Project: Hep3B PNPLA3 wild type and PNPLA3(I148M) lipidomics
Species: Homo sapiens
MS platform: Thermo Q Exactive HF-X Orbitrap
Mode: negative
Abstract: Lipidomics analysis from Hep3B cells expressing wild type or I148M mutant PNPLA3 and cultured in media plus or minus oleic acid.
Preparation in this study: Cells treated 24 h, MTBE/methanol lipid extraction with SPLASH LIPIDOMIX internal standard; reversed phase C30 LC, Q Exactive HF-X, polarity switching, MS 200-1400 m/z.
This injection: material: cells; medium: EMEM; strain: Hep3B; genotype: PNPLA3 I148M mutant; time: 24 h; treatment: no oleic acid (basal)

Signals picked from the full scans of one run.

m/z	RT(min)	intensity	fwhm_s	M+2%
316.9477	0.86	6.5e5	5	-
328.9794	0.88	5.1e5	7	8
244.9079	0.89	4.5e5	8	95
429.0800	0.94	9.9e5	6	3
227.0711	0.96	5.3e5	7	-
305.1183	0.97	6.4e5	9	-
265.1479	1.14	1.5e6	5	5
248.9602	1.16	2.1e6	10	1
226.9781	1.16	5.6e5	11	-
293.1759	1.17	4.1e5	10	-
242.0820	1.22	6.3e5	8	-
231.9314	1.27	5.1e5	4	-
309.1741	1.27	4.6e5	7	-
311.1687	1.31	5.4e5	10	2
309.1742	1.52	5.0e5	6	-
555.2728	1.60	4.2e5	7	5
512.2994	1.74	4.1e5	9	6
293.1793	1.79	4.3e5	7	4
235.9258	1.81	1.0e6	4	2
325.1843	1.82	4.4e5	12	4
538.3151	1.87	7.4e5	11	5
500.2785	1.91	4.9e5	7	5
509.2884	2.22	8.8e5	9	6
495.1884	2.46	8.1e5	6	13
473.2825	2.46	4.0e5	6	8
540.3306	2.57	2.1e7	9	6
480.3095	2.57	2.4e6	9	5
231.9313	2.58	1.4e6	4	-
608.3182	2.58	4.1e5	9	-
452.2782	2.63	1.3e7	7	4
573.3901	2.70	1.5e7	11	6
513.3688	2.70	1.4e6	11	5
572.3840	2.70	8.8e5	10	-
506.3249	2.70	5.2e5	11	-
566.3463	2.72	4.4e6	12	6
485.3376	2.76	7.4e6	7	4
248.9602	2.76	2.8e6	28	-
484.3315	2.76	5.0e5	6	-
478.2938	2.78	6.8e6	8	3
226.9781	2.78	4.8e5	28	-
554.3464	3.19	5.7e5	11	7
226.9781	3.94	4.7e5	42	-
568.3618	3.98	1.9e7	12	6
508.3405	3.99	1.8e6	12	6
480.3094	4.05	1.6e7	8	4
248.9602	4.07	3.3e6	24	1
594.3776	4.10	6.3e5	13	7
506.3250	4.15	7.5e5	9	-
226.9781	5.19	5.0e5	29	-
762.6005	5.45	6.4e5	24	15
745.6105	5.47	1.2e6	19	14
859.5876	5.47	7.5e5	19	-
384.9352	5.47	4.5e5	22	-
248.9602	5.48	3.8e6	25	1
813.5977	5.48	3.1e6	22	15
793.6290	5.48	8.8e5	22	14
281.2485	5.48	6.2e5	11	4
465.3042	5.94	1.9e6	7	3
508.3408	6.10	4.3e5	7	4
813.5980	6.22	1.1e6	24	14
492.3461	6.76	8.2e5	7	-
813.5980	7.14	2.7e6	9	15
793.6293	7.14	8.7e5	9	13
859.5880	7.14	8.3e5	9	22
762.6008	7.14	6.3e5	75	12
384.9353	7.14	4.6e5	10	-
745.6107	7.15	1.1e6	76	-
865.5031	7.51	5.0e6	7	17
562.3878	7.60	7.8e5	7	7
791.4875	7.61	1.5e6	7	16
536.3722	7.74	7.0e5	6	8
817.5033	7.92	5.4e5	23	14
776.4996	8.09	4.2e5	6	22
867.5188	8.31	5.6e5	7	16
855.5035	8.42	9.1e5	5	15
381.3375	8.42	6.3e5	6	-
796.5140	8.54	1.6e6	13	15
446.3764	8.63	5.5e5	8	6
708.4608	8.64	7.3e5	6	11
822.5294	8.70	3.0e6	20	-
226.9781	8.73	6.8e5	68	-
248.9602	8.78	4.4e6	63	-
793.5030	8.78	3.4e6	7	16
1167.7009	8.78	4.8e5	6	25
734.4768	8.81	5.3e6	7	12
1066.6530	8.81	4.0e5	6	23
855.5033	8.83	2.4e6	6	14
701.5841	8.87	5.1e5	18	-
887.5060	8.87	4.9e5	12	-
769.5715	8.89	1.3e6	15	14
719.4878	8.92	1.2e6	13	12
819.5187	8.93	1.7e7	12	14
813.5979	8.93	3.8e6	17	14
881.5189	8.93	2.9e6	9	18
793.6290	8.93	1.3e6	19	-
719.5349	8.98	7.3e6	11	10
659.5127	8.99	4.6e5	12	10
780.4826	9.01	1.0e6	7	14
746.5059	9.02	1.7e6	14	-
769.5715	9.08	7.2e5	30	-
747.5083	9.08	5.0e5	15	-
745.5035	9.10	3.7e6	14	-
869.5190	9.13	6.3e5	6	-
722.4984	9.19	1.7e7	14	11
1151.7060	9.19	8.3e5	6	29
662.4770	9.19	5.6e5	13	9
745.5507	9.21	1.6e7	10	12
685.5278	9.21	1.0e6	10	11
845.5343	9.21	5.1e5	9	20
790.4856	9.21	5.0e5	12	-
813.5379	9.22	5.4e5	10	13
734.4769	9.25	4.7e6	7	11
848.5450	9.30	2.7e6	15	-
778.5149	9.31	1.1e6	6	20
810.5308	9.31	5.4e5	10	9
821.5341	9.35	5.6e5	12	-
748.5140	9.38	2.4e7	18	11
816.5013	9.38	7.5e5	18	14
688.4904	9.38	7.2e5	26	11
797.5344	9.40	5.0e5	11	-
760.4925	9.43	1.2e7	7	13
881.5188	9.43	6.5e6	6	17
798.5297	9.49	5.0e6	12	14
907.5346	9.49	3.8e6	9	16
660.4613	9.49	1.6e6	8	-
836.5453	9.49	4.8e5	13	-
774.5295	9.55	1.8e7	21	13
842.5165	9.55	6.2e5	18	-
714.5084	9.56	4.5e5	19	-
806.4983	9.61	7.7e6	8	22
564.4033	9.61	1.5e6	8	7
710.4771	9.62	3.3e6	7	13
874.5611	9.64	4.8e5	12	-
771.5187	9.65	1.4e6	30	22
824.5453	9.67	6.9e6	13	16
686.4769	9.67	5.7e6	7	-
833.5184	9.67	5.7e6	10	11
832.5140	9.70	3.9e6	10	-
925.5067	9.76	9.2e5	6	17
1084.6641	9.76	5.7e5	7	18
786.5053	9.76	4.7e5	12	22
857.5190	9.77	3.6e7	5	15
1271.7476	9.77	1.3e6	9	28
693.4712	9.79	4.0e5	7	-
736.4926	9.80	1.8e7	8	12
733.5506	9.80	7.4e6	12	11
759.5193	9.80	1.0e6	12	-
804.4800	9.80	4.1e5	8	-
725.6420	9.82	8.8e5	16	-
673.5280	9.82	4.6e5	11	-
231.9314	9.82	4.2e5	21	-
821.5346	9.85	1.1e6	12	-
762.5999	9.85	4.0e5	19	-
883.5347	9.86	4.7e7	9	17
951.5217	9.88	1.4e6	10	19
800.5453	9.92	5.9e6	47	14
762.5059	9.92	1.2e6	7	-
732.4828	9.97	6.7e6	20	11
782.4984	9.97	6.5e6	9	13
909.5504	9.97	1.1e6	10	18
719.4876	9.98	2.3e6	10	-
248.9602	10.01	2.6e6	15	-
859.5347	10.01	1.5e6	10	18
712.4929	10.02	5.0e6	7	12
736.5179	10.02	3.5e6	10	11
808.5140	10.06	4.1e6	10	14
745.5036	10.06	1.4e6	11	-
862.5610	10.06	4.4e5	10	-
892.5326	10.12	1.2e6	11	15
824.5455	10.13	3.9e7	12	15
758.4983	10.16	3.1e6	12	14
762.5321	10.17	5.5e6	10	18
1068.6690	10.17	4.4e6	8	22
721.5034	10.20	1.0e6	8	-
850.5607	10.22	1.1e7	13	17
918.5485	10.23	4.0e5	12	-
736.4929	10.28	3.8e7	7	12
828.5637	10.28	1.9e6	7	10
804.4800	10.29	9.3e5	7	-
784.5139	10.29	8.5e5	13	-
812.5458	10.31	1.1e6	12	-
821.5343	10.31	8.0e5	7	-
847.5494	10.31	5.5e5	8	26
674.4772	10.31	4.5e5	8	-
789.5493	10.34	1.6e6	26	-
859.5346	10.37	4.9e6	7	16
762.5074	10.38	4.5e7	10	13
747.5190	10.38	8.8e6	12	-
830.4945	10.38	1.2e6	9	-
729.6158	10.41	8.1e6	15	13
746.6106	10.41	1.8e6	20	10
719.5868	10.41	5.7e5	14	35
847.5346	10.43	6.5e5	9	-
820.5141	10.43	6.4e5	10	-
883.5347	10.44	6.6e6	7	-
554.4789	10.44	2.2e6	8	7
622.4665	10.44	1.8e6	7	8
724.4929	10.46	8.3e5	8	12
843.5931	10.46	5.8e5	13	27
773.5343	10.47	2.3e7	14	-
797.6030	10.47	8.2e6	15	14
700.4928	10.47	1.5e6	8	12
909.5510	10.47	8.2e5	11	20
841.5220	10.47	5.6e5	11	-
885.5495	10.49	5.7e6	10	15
838.5613	10.49	1.1e6	15	18
760.5579	10.49	5.6e5	8	-
906.6166	10.49	4.8e5	7	19
788.5459	10.50	3.3e6	26	-
383.3532	10.50	6.3e5	7	-
777.6341	10.55	2.2e6	13	13
709.6470	10.56	2.2e6	15	-
746.4985	10.56	9.8e5	11	-
762.5331	10.56	8.4e5	6	-
784.5139	10.57	3.1e6	9	14
739.5114	10.57	1.1e6	14	-
750.5057	10.59	3.6e6	7	14
871.5348	10.59	3.3e6	5	16
897.5504	10.59	1.3e6	7	17
726.6443	10.60	5.6e5	29	-
741.6492	10.60	4.1e5	8	-
747.5667	10.62	1.1e8	10	12
687.5438	10.62	6.7e6	10	11
1450.1333	10.62	2.3e6	8	43
877.5240	10.62	4.7e5	10	-
815.5551	10.63	2.8e6	11	14
808.5123	10.63	1.6e6	8	-
1443.1118	10.65	4.1e5	8	38
740.5475	10.66	1.6e7	8	11
648.4824	10.68	2.9e6	9	8
810.5287	10.68	1.2e6	10	-
739.5420	10.68	1.0e6	7	-
580.4948	10.69	4.3e6	8	9
814.5604	10.69	1.2e6	10	-
1553.1273	10.69	4.3e5	7	60
850.5609	10.72	2.6e7	8	17
918.5487	10.74	6.9e5	7	19
1556.0888	10.77	5.5e5	5	50
729.6159	10.78	5.3e6	17	15
659.5137	10.78	2.0e6	6	9
818.5175	10.78	1.3e6	11	15
782.6383	10.80	5.1e6	11	12
773.5344	10.81	4.1e6	7	-
738.5089	10.81	2.3e6	7	-
1456.0591	10.81	1.2e6	7	35
712.4931	10.81	1.2e6	7	-
733.5028	10.81	6.2e5	7	-
365.3424	10.81	5.9e5	5	-
761.5333	10.81	5.5e5	6	-
659.4662	10.81	4.8e5	7	-
750.5298	10.83	5.7e7	13	12
799.5499	10.83	7.0e6	7	-
876.5764	10.83	5.3e6	12	17
248.9602	10.83	2.7e6	8	-
726.5086	10.83	2.4e6	5	13
745.6107	10.83	2.3e6	10	-
690.5079	10.83	1.6e6	12	14
563.2281	10.83	6.4e5	5	35
759.5188	10.83	4.8e5	5	-
561.2280	10.83	4.1e5	6	-
796.5140	10.83	3.9e5	8	-
744.5641	10.84	7.3e6	4	14
698.5581	10.84	9.2e5	4	-
762.5084	10.85	9.4e7	10	14
830.4957	10.85	1.2e6	9	-
812.5506	10.87	1.7e6	4	-
1468.0378	10.87	8.9e5	7	45
762.5731	10.89	4.2e5	6	-
1526.0213	10.90	5.8e5	4	-
831.4991	10.90	5.5e5	10	-
1482.0741	10.91	1.2e6	10	40
859.5346	10.91	1.0e6	7	-
912.5670	10.91	4.9e5	16	-
838.5605	10.91	4.6e5	11	-
1494.0539	10.93	2.6e6	6	47
235.9258	10.93	1.9e6	3	-
231.9313	10.93	1.4e6	5	-
773.5818	10.94	2.9e6	9	11
766.5177	10.94	6.9e5	10	-
776.1349	10.96	6.4e5	8	-
716.5211	10.97	6.0e6	27	11
776.5454	10.99	2.2e8	16	13
1508.0903	10.99	6.1e6	10	39
844.5326	10.99	2.6e6	19	16
1520.0692	10.99	2.4e6	9	45
782.8853	10.99	7.3e5	16	-
788.5238	11.00	6.3e7	9	15
886.5526	11.00	1.0e6	10	-
662.4773	11.00	9.3e5	6	-
770.2824	11.00	7.3e5	14	-
214.3827	11.00	6.1e5	14	-
1534.1054	11.01	2.0e6	13	47
776.6118	11.01	1.0e6	16	-
856.5126	11.01	6.4e5	8	-
1546.0856	11.04	5.6e5	8	-
909.5494	11.06	5.4e6	5	19
802.6484	11.06	4.4e5	5	-
1571.0861	11.06	4.1e5	8	-
1558.1063	11.09	2.2e6	11	69
1608.1206	11.10	5.6e5	8	-
830.5723	11.10	4.1e5	10	-
826.5610	11.12	7.6e7	11	15
1584.1222	11.12	1.2e6	11	66
894.5476	11.12	1.2e6	10	18
746.5144	11.14	4.7e5	6	-
688.4927	11.19	3.3e7	8	10
1420.0399	11.19	8.8e5	7	43
852.5764	11.20	2.4e7	13	16
861.5501	11.20	1.1e7	10	16
1446.0528	11.20	6.9e5	10	44
787.5504	11.20	6.7e5	11	-
756.4794	11.20	4.9e5	4	-
214.3798	11.20	4.3e5	9	-
860.5455	11.22	7.0e5	10	-
834.5297	11.26	2.8e7	9	16
749.5818	11.26	3.9e6	10	14
1470.0530	11.26	9.1e5	10	92
864.5620	11.26	4.0e5	10	-
714.5086	11.28	3.9e7	10	-
636.4826	11.28	6.0e5	7	-
840.5541	11.29	8.0e5	6	-
568.4947	11.30	2.2e6	7	-
1478.0232	11.30	1.2e6	6	73
871.5516	11.30	4.6e5	44	-
738.5088	11.32	1.3e8	7	12
1454.0225	11.32	7.0e5	7	39
806.4965	11.33	1.6e6	7	-
1504.0381	11.33	1.6e6	5	52
802.5610	11.35	6.8e7	18	14
1496.0698	11.35	2.0e6	8	43
899.5662	11.35	4.6e5	9	-
760.5141	11.36	1.2e7	16	13
721.5033	11.36	3.8e6	6	13
1561.1235	11.36	5.6e5	14	-
1625.0636	11.36	4.7e5	5	60
231.9314	11.39	1.9e6	7	-
1522.0852	11.39	1.7e6	10	47
1643.1133	11.39	1.3e6	7	57
885.5506	11.41	1.7e8	6	17
764.5241	11.41	1.3e8	11	13
1651.0811	11.41	2.1e6	6	67
1772.1048	11.41	9.6e5	4	63
1669.1275	11.41	4.3e5	9	-
770.7209	11.41	4.3e5	10	-
764.1341	11.41	4.2e5	9	-
758.4027	11.41	4.2e5	9	-
747.5191	11.42	2.1e7	10	13
832.5111	11.42	1.4e6	12	-
953.5373	11.42	1.4e6	7	21
1530.0535	11.42	1.4e6	10	61
1548.1007	11.45	5.1e5	13	54
870.5483	11.48	9.4e5	24	-
786.5297	11.49	3.1e6	14	-
911.5661	11.49	2.8e6	13	18
790.5384	11.51	9.8e6	9	14
773.5346	11.54	2.0e6	15	-
831.5856	11.54	9.4e5	12	-
714.5086	11.55	3.4e7	9	12
761.5787	11.55	1.1e6	13	15
782.4960	11.55	8.5e5	9	18
1499.0880	11.55	4.6e5	11	-
814.5607	11.58	4.9e5	13	-
810.5297	11.64	2.3e7	9	14
808.5116	11.64	1.2e6	10	-
740.5245	11.65	5.1e7	10	12
746.5137	11.70	2.8e6	7	-
840.5773	11.70	7.3e5	12	-
836.5448	11.71	8.5e6	9	15
726.5086	11.71	4.4e5	7	-
764.5468	11.73	8.4e6	10	12
772.5296	11.74	1.0e6	10	-
797.5358	11.74	6.3e5	7	-
738.5873	11.74	4.2e5	11	-
797.6049	11.78	4.0e7	12	12
873.5502	11.78	9.3e5	7	-
796.5988	11.80	2.5e6	11	-
752.5242	11.80	2.0e6	11	14
865.5920	11.80	9.7e5	12	-
737.5837	11.80	8.2e5	12	-
878.5921	11.81	2.0e6	16	20
793.5717	11.83	6.8e5	15	-
828.5767	11.84	2.6e7	16	15
786.5300	11.84	4.2e6	11	14
896.5637	11.86	7.3e5	14	15
790.5619	11.87	2.9e7	15	13
852.5765	11.87	6.0e6	15	-
861.5503	11.87	2.9e6	13	15
858.5500	11.89	8.4e5	16	-
1096.7006	11.89	4.8e5	7	21
709.5525	11.91	3.8e6	8	10
854.5916	11.93	9.0e6	17	14
875.5662	11.94	4.2e5	14	-
740.5244	11.97	1.7e7	10	12
775.5504	11.97	2.1e6	12	-
816.5771	11.99	9.1e6	19	15
801.5658	11.99	1.5e6	11	-
764.5240	12.00	4.1e7	8	-
702.5084	12.00	6.3e6	10	10
832.5112	12.00	1.2e6	8	-
887.5659	12.01	1.1e7	7	16
